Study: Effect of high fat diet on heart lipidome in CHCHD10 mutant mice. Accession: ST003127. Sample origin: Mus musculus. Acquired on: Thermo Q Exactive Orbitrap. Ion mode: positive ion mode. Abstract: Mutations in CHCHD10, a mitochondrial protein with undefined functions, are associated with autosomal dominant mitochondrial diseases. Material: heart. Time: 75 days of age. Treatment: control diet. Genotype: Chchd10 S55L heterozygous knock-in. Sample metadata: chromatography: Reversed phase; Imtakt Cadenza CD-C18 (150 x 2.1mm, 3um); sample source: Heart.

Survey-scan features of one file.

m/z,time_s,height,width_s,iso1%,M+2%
830.5655,1002,3.3e6,18,-,-
988.6830,1002,2.9e6,10,-,-
925.5162,1002,2.8e6,15,72,-
734.5105,1002,2.1e6,11,75,-
768.5883,1002,1.5e6,13,-,-
361.2730,1002,1.2e6,8,-,-
769.5926,1003,1.4e6,8,-,-
851.6268,1003,4.9e5,6,-,-
913.5802,1004,2.0e6,11,60,-
532.4111,1004,5.2e5,9,-,-
391.2834,1005,1.1e6,7,-,-
813.5978,1005,9.4e5,8,-,-
876.5723,1006,6.4e6,8,46,22
786.5024,1006,6.4e6,11,64,20
653.5493,1006,5.1e6,11,42,-
844.5668,1006,2.3e6,8,67,-
865.6413,1006,1.7e6,10,59,-
898.5786,1007,2.2e6,7,67,-
884.6151,1007,1.1e6,9,69,-
802.4743,1007,1.1e6,7,-,-
740.5564,1007,9.4e5,5,-,-
860.6144,1009,3.3e6,11,59,-
650.5202,1009,2.7e6,10,-,-
531.4070,1009,2.7e6,14,-,-
728.5216,1009,2.1e6,7,-,-
831.5688,1009,1.6e6,18,-,-
870.5861,1009,1.4e6,7,-,-
754.5756,1009,1.0e6,8,-,-
812.5171,1010,6.6e6,7,-,-
742.5749,1010,4.7e6,8,49,-
828.4915,1010,1.5e6,5,-,-
816.5527,1010,1.5e6,8,-,-
736.5863,1010,1.4e6,10,-,-
814.5239,1010,1.2e6,5,-,-
763.5291,1011,1.0e6,7,-,-
649.5184,1012,5.4e6,13,-,-
790.4968,1012,3.0e6,5,-,-
797.5283,1013,2.3e6,8,-,-
762.5274,1016,2.1e6,19,-,-
796.5253,1017,4.1e6,15,-,-
